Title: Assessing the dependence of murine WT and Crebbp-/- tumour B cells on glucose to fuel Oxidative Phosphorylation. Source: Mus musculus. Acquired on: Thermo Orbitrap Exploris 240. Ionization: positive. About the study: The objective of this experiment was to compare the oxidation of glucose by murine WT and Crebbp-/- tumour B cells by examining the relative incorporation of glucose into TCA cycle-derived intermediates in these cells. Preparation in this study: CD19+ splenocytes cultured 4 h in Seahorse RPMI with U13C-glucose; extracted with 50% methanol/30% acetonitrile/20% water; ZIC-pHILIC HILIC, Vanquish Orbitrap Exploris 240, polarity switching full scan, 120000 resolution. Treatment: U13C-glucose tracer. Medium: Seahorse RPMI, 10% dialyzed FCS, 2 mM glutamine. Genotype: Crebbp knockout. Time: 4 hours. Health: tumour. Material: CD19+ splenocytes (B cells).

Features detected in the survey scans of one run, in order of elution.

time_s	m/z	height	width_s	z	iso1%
517	229.118	5.4e4	26	-	-
518	92.071	1.3e5	49	-	-
518	235.077	5.0e4	17	-	-
518	406.223	4.9e4	27	-	-
519	845.250	1.4e5	10	-	-
519	550.709	7.1e4	19	-	-
519	289.139	5.8e4	23	-	-
520	205.082	1.6e5	8	-	-
520	193.095	1.2e5	34	-	-
520	828.442	7.7e4	22	-	-
520	397.686	7.6e4	37	-	-
520	447.170	6.7e4	22	-	-
520	271.227	4.8e4	10	-	-
521	511.733	3.0e5	22	2	48
521	406.691	1.8e5	23	-	-
521	489.115	1.7e5	9	-	-
521	845.439	9.2e4	17	-	-
521	612.182	6.4e4	142	-	-
521	685.204	6.3e4	80	-	-
521	888.788	5.8e4	12	3	164
521	207.089	4.8e4	5	-	-
522	616.288	7.7e4	38	-	-
522	194.102	6.4e4	41	-	-
522	250.042	5.4e4	19	-	-
522	482.217	5.0e4	18	-	-
523	397.184	3.2e5	17	-	-
523	343.165	1.7e5	20	2	32
523	745.849	1.3e5	7	-	-
523	582.273	1.2e5	46	-	-
523	261.121	7.7e4	32	-	-
523	165.102	6.4e4	115	-	-
523	232.112	5.6e4	23	-	-
523	405.200	5.2e5	29	-	-
523	828.665	1.6e5	4	-	-
523	263.146	1.2e5	28	-	-
523	421.174	8.8e4	40	-	-
523	845.376	6.8e4	20	-	-
523	234.085	5.1e4	6	-	-
523	588.234	5.0e4	15	-	-
524	406.189	5.9e5	27	-	-
524	235.080	5.3e5	41	-	-
524	502.728	2.2e5	21	2	43
524	231.098	2.1e5	9	-	-
524	785.051	1.6e5	3	-	-
524	290.035	1.4e5	26	-	-
524	600.284	1.3e5	32	-	-
524	122.006	7.5e4	24	-	-
524	425.363	5.1e4	23	-	-
524	461.130	4.8e4	15	-	-
525	784.893	1.3e5	15	-	-
525	330.060	1.1e5	7	-	-
525	212.034	8.2e4	26	-	-
525	146.165	6.5e4	33	-	-
525	238.107	6.1e4	66	-	-
526	339.621	1.8e5	24	-	-
526	325.043	1.1e5	8	-	-
526	745.649	1.1e5	5	-	-
526	431.073	1.1e5	7	-	-
526	678.182	7.8e4	7	-	-
526	356.006	5.0e4	17	-	-
526	255.065	5.0e4	7	-	-
526	828.387	4.9e4	8	-	-
527	710.237	1.3e5	8	3	71
527	401.141	7.5e4	26	-	-
527	338.342	6.0e4	36	-	-
528	404.161	4.6e5	28	1	35
528	710.285	1.2e5	11	3	90
528	828.498	1.1e5	8	-	-
528	212.109	7.5e4	34	-	-
528	850.312	6.7e4	10	-	-
528	403.158	4.8e4	10	-	-
528	402.155	4.8e4	19	-	-
529	678.136	1.3e5	7	-	-
529	274.057	1.2e5	25	-	-
529	401.151	9.9e4	28	-	-
529	678.045	9.5e4	7	-	-
529	256.059	7.9e4	24	-	-
529	191.066	7.7e4	5	-	-
529	877.056	6.4e4	7	-	-
530	301.081	7.8e4	10	-	-
530	377.146	7.3e4	18	-	-
530	166.975	5.9e4	24	-	-
530	269.248	5.3e4	16	-	-
530	234.069	5.3e4	30	-	-
530	262.103	5.2e4	4	-	-
531	241.031	2.4e5	14	-	-
531	785.104	1.1e5	14	-	-
531	636.092	9.8e4	8	-	-
531	846.000	5.8e4	16	-	-
531	335.158	5.7e4	27	-	-
531	236.128	4.8e4	11	-	-
532	614.109	2.6e5	9	-	-
532	619.126	1.9e5	8	-	-
532	608.089	1.7e5	8	-	-
532	212.044	1.5e5	7	-	-
532	613.106	1.3e5	8	-	-
532	641.108	9.3e4	7	-	-
532	745.699	9.2e4	12	-	-
532	128.954	8.2e4	26	-	-
532	630.071	7.7e4	7	-	-
